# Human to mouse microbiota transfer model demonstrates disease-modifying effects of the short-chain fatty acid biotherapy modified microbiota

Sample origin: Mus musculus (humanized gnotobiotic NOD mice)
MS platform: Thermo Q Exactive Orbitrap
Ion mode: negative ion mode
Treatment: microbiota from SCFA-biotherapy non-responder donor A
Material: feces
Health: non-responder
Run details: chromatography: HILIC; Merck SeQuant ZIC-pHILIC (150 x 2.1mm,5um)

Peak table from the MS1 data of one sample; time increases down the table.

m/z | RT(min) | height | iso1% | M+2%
298.106 | 8.99 | 6.6e5 | - | -
344.106 | 8.99 | 4.2e5 | - | -
509.272 | 8.99 | 3.9e5 | - | -
198.023 | 8.99 | 3.1e5 | - | -
388.122 | 8.99 | 2.9e5 | - | -
190.062 | 8.99 | 2.7e5 | - | -
227.093 | 8.99 | 2.7e5 | - | -
137.024 | 8.99 | 2.6e5 | - | -
382.162 | 9.00 | 2.4e6 | 18 | -
177.077 | 9.00 | 8.3e5 | - | -
229.098 | 9.00 | 6.1e5 | - | -
150.042 | 9.00 | 5.1e5 | - | -
144.030 | 9.00 | 4.6e5 | - | -
167.038 | 9.00 | 4.2e5 | - | -
203.038 | 9.00 | 3.8e5 | - | -
356.099 | 9.00 | 3.1e5 | - | -
429.102 | 9.00 | 2.8e5 | - | -
267.110 | 9.02 | 9.8e5 | - | -
109.029 | 9.02 | 6.2e5 | - | -
318.066 | 9.02 | 5.3e5 | - | -
290.114 | 9.02 | 4.6e5 | - | -
267.018 | 9.02 | 3.9e5 | - | -
335.124 | 9.02 | 3.7e5 | - | -
254.115 | 9.02 | 3.6e5 | - | -
232.028 | 9.03 | 4.2e5 | - | -
325.140 | 9.03 | 4.1e5 | - | -
391.235 | 9.03 | 3.7e5 | - | -
290.097 | 9.03 | 3.6e5 | - | -
301.052 | 9.03 | 2.9e5 | - | -
130.051 | 9.05 | 9.8e5 | - | -
232.119 | 9.05 | 9.1e5 | - | -
292.083 | 9.05 | 4.0e5 | - | -
521.129 | 9.05 | 3.3e5 | - | -
127.076 | 9.05 | 2.8e5 | - | -
219.740 | 9.06 | 9.4e5 | - | -
314.124 | 9.06 | 7.6e5 | - | -
368.099 | 9.06 | 3.8e5 | - | -
198.088 | 9.06 | 3.1e5 | - | -
237.041 | 9.06 | 2.8e5 | - | -
147.030 | 9.06 | 2.7e5 | - | -
229.119 | 9.08 | 1.5e6 | - | -
129.019 | 9.08 | 1.0e6 | - | -
230.066 | 9.08 | 7.7e5 | - | -
389.222 | 9.08 | 4.8e5 | - | -
210.016 | 9.08 | 3.2e5 | - | -
219.175 | 9.08 | 2.8e5 | - | -
207.087 | 9.09 | 1.2e6 | - | -
345.118 | 9.09 | 5.6e5 | - | -
209.082 | 9.09 | 4.7e5 | - | -
228.135 | 9.09 | 4.7e5 | - | -
249.088 | 9.09 | 4.4e5 | - | -
317.087 | 9.09 | 3.6e5 | - | -
402.139 | 9.09 | 2.9e5 | - | -
437.156 | 9.11 | 6.8e5 | - | -
289.128 | 9.11 | 3.2e5 | - | -
258.062 | 9.11 | 3.1e5 | - | -
276.101 | 9.11 | 2.7e5 | - | -
256.130 | 9.12 | 1.2e6 | - | -
144.067 | 9.12 | 9.0e5 | - | -
337.057 | 9.12 | 3.6e5 | - | -
267.124 | 9.12 | 3.1e5 | - | -
170.046 | 9.12 | 2.9e5 | - | -
279.135 | 9.12 | 2.6e5 | - | -
174.041 | 9.14 | 4.3e5 | - | -
294.146 | 9.14 | 4.1e5 | - | -
567.134 | 9.14 | 4.0e5 | - | -
191.092 | 9.14 | 3.8e5 | - | -
174.049 | 9.14 | 3.3e5 | - | -
314.087 | 9.14 | 3.2e5 | - | -
321.109 | 9.14 | 2.8e5 | - | -
287.093 | 9.14 | 2.7e5 | - | -
211.028 | 9.15 | 1.4e6 | - | -
357.082 | 9.15 | 4.4e5 | - | -
360.129 | 9.15 | 3.6e5 | - | -
486.292 | 9.15 | 3.3e5 | - | -
333.028 | 9.15 | 3.3e5 | - | -
290.067 | 9.15 | 2.8e5 | - | -
188.112 | 9.15 | 2.6e5 | - | -
148.077 | 9.17 | 2.0e6 | - | -
156.030 | 9.17 | 8.9e5 | - | -
269.150 | 9.17 | 5.0e5 | - | -
349.140 | 9.17 | 4.0e5 | - | -
386.145 | 9.17 | 2.6e5 | - | -
279.089 | 9.17 | 2.6e5 | - | -
234.063 | 9.18 | 2.4e6 | - | -
266.103 | 9.18 | 1.5e6 | - | -
166.052 | 9.18 | 8.3e5 | - | -
297.037 | 9.18 | 8.0e5 | - | -
222.078 | 9.18 | 5.6e5 | - | -
221.013 | 9.18 | 5.5e5 | - | -
347.126 | 9.18 | 5.4e5 | - | -
153.056 | 9.18 | 4.5e5 | - | -
122.025 | 9.18 | 3.9e5 | - | -
120.045 | 9.20 | 9.2e5 | - | -
178.018 | 9.20 | 8.0e5 | - | -
201.088 | 9.20 | 6.4e5 | - | -
178.087 | 9.20 | 6.2e5 | - | -
379.172 | 9.20 | 3.3e5 | - | -
247.028 | 9.20 | 3.0e5 | - | -
367.103 | 9.20 | 2.9e5 | - | -
303.073 | 9.22 | 1.6e6 | - | -
263.034 | 9.22 | 4.5e5 | - | -
283.065 | 9.22 | 4.2e5 | - | -
343.072 | 9.22 | 4.1e5 | - | -
204.033 | 9.22 | 3.5e5 | - | -
253.036 | 9.22 | 3.3e5 | - | -
97.029 | 9.22 | 2.6e5 | - | -
404.197 | 9.23 | 4.8e5 | - | -
291.054 | 9.23 | 4.5e5 | - | -
174.056 | 9.23 | 4.2e5 | - | -
381.131 | 9.23 | 3.8e5 | - | -
268.059 | 9.23 | 3.4e5 | - | -
380.134 | 9.23 | 3.1e5 | - | -
191.002 | 9.25 | 1.7e6 | - | -
537.124 | 9.25 | 3.6e5 | - | -
339.072 | 9.25 | 3.3e5 | - | -
307.050 | 9.26 | 1.0e6 | - | -
239.104 | 9.26 | 6.7e5 | - | -
167.002 | 9.26 | 5.4e5 | - | -
267.135 | 9.26 | 3.3e5 | - | -
121.041 | 9.26 | 3.0e5 | - | -
162.077 | 9.26 | 2.9e5 | - | -
184.061 | 9.28 | 2.3e6 | 10 | -
179.046 | 9.28 | 1.2e6 | - | -
235.070 | 9.28 | 1.1e6 | - | -
210.041 | 9.28 | 1.0e6 | - | -
267.097 | 9.28 | 7.8e5 | - | -
251.023 | 9.28 | 7.1e5 | - | -
390.050 | 9.28 | 5.5e5 | - | -
386.115 | 9.28 | 3.1e5 | - | -
320.130 | 9.28 | 2.9e5 | - | -
170.082 | 9.28 | 2.6e5 | - | -
237.088 | 9.28 | 2.6e5 | - | -
182.046 | 9.29 | 1.6e6 | - | -
195.077 | 9.29 | 7.6e5 | - | -
248.056 | 9.29 | 6.0e5 | - | -
181.098 | 9.29 | 3.8e5 | - | -
135.056 | 9.29 | 3.5e5 | - | -
407.156 | 9.29 | 2.7e5 | - | -
236.104 | 9.31 | 1.4e6 | - | -
238.083 | 9.31 | 1.4e6 | - | -
371.218 | 9.31 | 9.6e5 | - | -
185.106 | 9.31 | 4.3e5 | - | -
274.141 | 9.31 | 3.8e5 | - | -
268.094 | 9.31 | 3.6e5 | - | -
284.126 | 9.31 | 3.5e5 | - | -
222.974 | 9.31 | 3.5e5 | - | -
112.040 | 9.31 | 3.3e5 | - | -
356.133 | 9.31 | 2.9e5 | - | -
191.056 | 9.32 | 2.6e6 | 7 | -
190.018 | 9.32 | 1.8e6 | - | -
223.062 | 9.32 | 9.0e5 | - | -
285.062 | 9.32 | 8.6e5 | - | -
191.083 | 9.32 | 6.5e5 | - | -
369.049 | 9.32 | 4.0e5 | - | -
358.198 | 9.32 | 4.0e5 | - | -
197.118 | 9.32 | 2.8e5 | - | -
134.047 | 9.34 | 1.6e6 | - | -
216.051 | 9.34 | 1.5e6 | - | -
399.082 | 9.34 | 8.1e5 | - | -
166.070 | 9.34 | 6.5e5 | - | -
584.377 | 9.34 | 4.4e5 | - | -
149.081 | 9.34 | 3.7e5 | - | -
216.078 | 9.34 | 3.2e5 | - | -
377.156 | 9.34 | 3.1e5 | - | -
261.087 | 9.34 | 2.7e5 | - | -
166.018 | 9.35 | 1.1e6 | - | -
150.056 | 9.35 | 9.3e5 | - | -
387.141 | 9.35 | 6.8e5 | - | -
331.120 | 9.35 | 6.2e5 | - | -
385.256 | 9.35 | 4.3e5 | - | -
381.131 | 9.35 | 3.9e5 | - | -
282.062 | 9.35 | 3.9e5 | - | -
421.130 | 9.35 | 2.8e5 | - | -
105.056 | 9.35 | 2.7e5 | - | -
131.035 | 9.37 | 8.9e5 | - | -
430.135 | 9.37 | 4.0e5 | - | -
313.140 | 9.37 | 4.0e5 | - | -
151.051 | 9.37 | 2.7e5 | - | -
399.584 | 9.38 | 3.9e5 | - | -
277.039 | 9.38 | 3.5e5 | - | -
255.087 | 9.38 | 2.8e5 | - | -
159.077 | 9.40 | 3.9e5 | - | -
110.976 | 9.41 | 2.0e6 | - | -
332.078 | 9.41 | 1.8e6 | 25 | -
276.073 | 9.41 | 1.6e6 | 17 | -
225.040 | 9.41 | 7.2e5 | - | -
229.083 | 9.41 | 6.9e5 | - | -
123.056 | 9.41 | 4.0e5 | - | -
195.033 | 9.41 | 3.4e5 | - | -
449.107 | 9.41 | 2.7e5 | - | -
223.109 | 9.43 | 1.3e6 | - | -
116.072 | 9.43 | 8.5e5 | - | -
173.093 | 9.43 | 6.6e5 | - | -
516.266 | 9.43 | 3.2e5 | - | -
358.254 | 9.43 | 3.1e5 | - | -
238.108 | 9.43 | 3.1e5 | - | -
799.170 | 9.43 | 2.6e5 | - | -
383.098 | 9.43 | 2.6e5 | - | -
345.098 | 9.44 | 9.4e5 | - | -
121.029 | 9.44 | 9.4e5 | - | -
201.023 | 9.44 | 4.1e5 | - | -
326.088 | 9.44 | 3.6e5 | - | -
254.115 | 9.44 | 3.2e5 | - | -
226.083 | 9.44 | 3.2e5 | - | -
126.020 | 9.46 | 1.5e6 | - | -
121.058 | 9.46 | 1.2e6 | 17 | -
204.051 | 9.46 | 1.2e6 | - | -
153.038 | 9.46 | 6.6e5 | - | -
404.175 | 9.46 | 5.6e5 | - | -
240.028 | 9.46 | 5.3e5 | - | -
184.072 | 9.46 | 4.2e5 | - | -
413.158 | 9.46 | 2.8e5 | - | -
323.137 | 9.47 | 2.2e6 | - | -
273.062 | 9.47 | 1.7e6 | - | -
213.088 | 9.47 | 1.2e6 | - | -
287.150 | 9.47 | 3.2e5 | - | -
222.088 | 9.47 | 2.9e5 | - | -
431.119 | 9.49 | 2.2e6 | 22 | -
200.065 | 9.49 | 8.9e5 | - | -
227.023 | 9.49 | 6.4e5 | - | -
281.114 | 9.49 | 5.4e5 | - | -
214.120 | 9.49 | 4.2e5 | - | -
345.118 | 9.49 | 2.8e5 | - | -
389.107 | 9.50 | 6.1e5 | - | -
162.023 | 9.50 | 3.6e5 | - | -
227.585 | 9.50 | 2.8e5 | - | -
246.098 | 9.52 | 2.0e6 | - | -
221.046 | 9.52 | 9.9e5 | - | -
144.103 | 9.52 | 6.6e5 | - | -
187.025 | 9.52 | 6.3e5 | - | -
348.129 | 9.52 | 4.6e5 | - | -
324.139 | 9.52 | 3.6e5 | - | -
368.099 | 9.52 | 3.5e5 | - | -
172.046 | 9.52 | 3.2e5 | - | -
208.028 | 9.53 | 1.8e6 | - | -
123.045 | 9.53 | 9.1e5 | - | -
145.051 | 9.53 | 6.8e5 | - | -
358.113 | 9.53 | 6.8e5 | - | -
401.135 | 9.53 | 6.3e5 | - | -
249.098 | 9.53 | 4.7e5 | - | -
392.146 | 9.53 | 3.3e5 | - | -
183.066 | 9.55 | 2.5e6 | - | -
196.028 | 9.55 | 8.3e5 | - | -
241.083 | 9.55 | 5.0e5 | - | -
407.112 | 9.55 | 3.8e5 | - | -
392.098 | 9.55 | 2.7e5 | - | -
204.060 | 9.55 | 2.7e5 | - | -
164.058 | 9.56 | 2.0e6 | - | -
350.108 | 9.56 | 1.3e6 | - | -
293.034 | 9.56 | 2.9e5 | - | -
262.112 | 9.56 | 2.8e5 | - | -
276.051 | 9.58 | 8.7e5 | - | -
178.018 | 9.58 | 6.4e5 | - | -
160.033 | 9.58 | 5.8e5 | - | -
198.023 | 9.58 | 4.2e5 | - | -
164.048 | 9.58 | 4.1e5 | - | -
112.052 | 9.58 | 2.9e5 | - | -
203.104 | 9.59 | 1.2e6 | - | -
329.103 | 9.59 | 8.7e5 | - | -
176.056 | 9.59 | 7.9e5 | - | -
184.072 | 9.59 | 3.4e5 | - | -
100.053 | 9.59 | 3.1e5 | - | -
246.143 | 9.59 | 3.1e5 | - | -
320.079 | 9.59 | 2.9e5 | - | -
479.287 | 9.59 | 2.8e5 | - | -
110.025 | 9.59 | 2.8e5 | - | -
307.130 | 9.61 | 1.2e6 | - | -
302.088 | 9.61 | 1.1e6 | - | -
278.070 | 9.61 | 5.9e5 | - | -
356.147 | 9.61 | 5.8e5 | - | -
236.068 | 9.61 | 5.2e5 | - | -
233.012 | 9.61 | 5.0e5 | - | -
246.061 | 9.61 | 4.4e5 | - | -
279.135 | 9.61 | 3.8e5 | - | -
351.156 | 9.61 | 3.4e5 | - | -
339.120 | 9.61 | 3.2e5 | - | -
308.162 | 9.61 | 3.1e5 | - | -
388.124 | 9.61 | 3.1e5 | - | -
274.141 | 9.61 | 2.6e5 | - | -
282.110 | 9.62 | 1.1e6 | - | -
300.073 | 9.62 | 4.3e5 | - | -
402.139 | 9.62 | 3.7e5 | - | -
229.098 | 9.62 | 3.4e5 | - | -
234.088 | 9.62 | 3.3e5 | - | -
273.087 | 9.62 | 2.7e5 | - | -
133.051 | 9.64 | 1.7e6 | - | -
209.055 | 9.64 | 1.4e6 | - | -
357.250 | 9.64 | 1.3e6 | - | -
142.087 | 9.64 | 9.0e5 | - | -
214.036 | 9.64 | 6.2e5 | - | -
367.150 | 9.64 | 3.4e5 | - | -
434.168 | 9.64 | 3.2e5 | - | -
234.098 | 9.66 | 1.1e6 | - | -
262.130 | 9.66 | 4.2e5 | - | -
343.131 | 9.66 | 3.2e5 | - | -
181.062 | 9.66 | 2.9e5 | - | -
160.061 | 9.67 | 2.2e6 | - | -
175.025 | 9.67 | 2.1e6 | - | -
191.002 | 9.67 | 1.8e6 | - | -
231.124 | 9.67 | 1.6e6 | - | -
211.028 | 9.67 | 1.5e6 | - | -
236.056 | 9.67 | 1.2e6 | - | -
342.167 | 9.67 | 9.1e5 | - | -
216.060 | 9.67 | 9.0e5 | - | -
206.013 | 9.67 | 4.6e5 | - | -
230.075 | 9.67 | 4.4e5 | - | -
503.247 | 9.67 | 4.4e5 | - | -
256.119 | 9.67 | 3.9e5 | - | -
398.075 | 9.67 | 3.7e5 | - | -
110.958 | 9.67 | 3.5e5 | - | -
362.144 | 9.67 | 3.1e5 | - | -
271.130 | 9.69 | 3.8e5 | - | -
325.140 | 9.69 | 3.6e5 | - | -
191.020 | 9.69 | 3.5e5 | - | -
291.072 | 9.69 | 3.4e5 | - | -
331.162 | 9.69 | 3.4e5 | - | -
223.028 | 9.69 | 3.1e5 | - | -
245.093 | 9.70 | 1.7e6 | - | -
198.088 | 9.70 | 7.3e5 | - | -
176.986 | 9.70 | 5.5e5 | - | -
184.025 | 9.70 | 4.6e5 | - | -
192.067 | 9.70 | 3.5e5 | - | -
89.024 | 9.72 | 1.9e6 | - | -
262.039 | 9.72 | 3.9e5 | - | -
356.098 | 9.72 | 3.5e5 | - | -
237.061 | 9.72 | 3.1e5 | - | -
318.119 | 9.72 | 2.7e5 | - | -
291.109 | 9.73 | 6.2e5 | - | -
421.245 | 9.73 | 5.1e5 | - | -
375.120 | 9.73 | 4.8e5 | - | -
477.130 | 9.73 | 3.3e5 | - | -
206.989 | 9.75 | 1.3e6 | - | -
112.040 | 9.75 | 2.8e5 | - | -
254.103 | 9.76 | 8.0e5 | - | -
147.057 | 9.78 | 9.0e5 | - | -
283.118 | 9.78 | 3.2e5 | - | -
220.036 | 9.78 | 2.8e5 | - | -
380.099 | 9.78 | 2.7e5 | - | -
181.098 | 9.78 | 2.6e5 | - | -
258.052 | 9.79 | 1.6e6 | - | -
190.072 | 9.79 | 8.7e5 | - | -
397.126 | 9.79 | 6.4e5 | - | -
295.121 | 9.79 | 4.2e5 | - | -
458.298 | 9.79 | 3.7e5 | - | -
342.080 | 9.79 | 3.0e5 | - | -
324.023 | 9.79 | 3.0e5 | - | -
499.324 | 9.79 | 2.9e5 | - | -
143.035 | 9.81 | 1.5e6 | - | -
451.066 | 9.81 | 1.2e6 | 18 | -
253.083 | 9.81 | 1.1e6 | - | -
193.018 | 9.81 | 8.2e5 | - | -
412.124 | 9.84 | 8.8e5 | - | -
194.046 | 9.84 | 4.7e5 | - | -
271.046 | 9.84 | 4.4e5 | - | -
216.034 | 9.84 | 4.0e5 | - | -
282.029 | 9.85 | 4.6e5 | - | -
220.064 | 9.85 | 4.2e5 | - | -
249.007 | 9.85 | 3.8e5 | - | -
381.166 | 9.85 | 3.4e5 | - | -
303.157 | 9.87 | 1.6e6 | - | -
251.103 | 9.87 | 7.0e5 | - | -
181.018 | 9.87 | 6.4e5 | - | -
273.134 | 9.87 | 4.4e5 | - | -
279.039 | 9.87 | 3.6e5 | - | -
292.082 | 9.87 | 3.2e5 | - | -
353.135 | 9.87 | 2.9e5 | - | -
220.083 | 9.88 | 9.0e5 | - | -
349.113 | 9.88 | 5.0e5 | - | -
151.075 | 9.88 | 4.2e5 | - | -
198.041 | 9.88 | 4.1e5 | - | -
318.119 | 9.88 | 3.5e5 | - | -
327.044 | 9.88 | 3.2e5 | - | -
270.110 | 9.88 | 3.2e5 | - | -
333.028 | 9.88 | 3.0e5 | - | -
397.161 | 9.88 | 3.0e5 | - | -
265.082 | 9.88 | 2.7e5 | - | -
174.099 | 9.90 | 2.3e6 | - | -
292.104 | 9.90 | 1.2e6 | - | -
336.108 | 9.90 | 7.7e5 | - | -
149.045 | 9.90 | 5.2e5 | - | -
306.058 | 9.90 | 4.9e5 | - | -
260.077 | 9.90 | 4.5e5 | - | -
156.078 | 9.90 | 3.5e5 | - | -
514.325 | 9.90 | 2.8e5 | - | -
518.181 | 9.90 | 2.7e5 | - | -
165.023 | 9.91 | 2.2e6 | - | -
259.118 | 9.91 | 1.5e6 | - | -
265.045 | 9.91 | 6.8e5 | - | -
170.046 | 9.91 | 6.3e5 | - | -
366.119 | 9.91 | 3.5e5 | - | -
121.058 | 9.91 | 3.1e5 | - | -
264.087 | 9.91 | 2.6e5 | - | -
270.061 | 9.93 | 4.5e5 | - | -
147.045 | 9.93 | 4.3e5 | - | -
228.051 | 9.93 | 2.9e5 | - | -
263.023 | 9.94 | 6.6e5 | - | -
279.109 | 9.94 | 2.9e5 | - | -
339.155 | 9.94 | 2.9e5 | - | -
130.051 | 9.94 | 2.7e5 | - | -
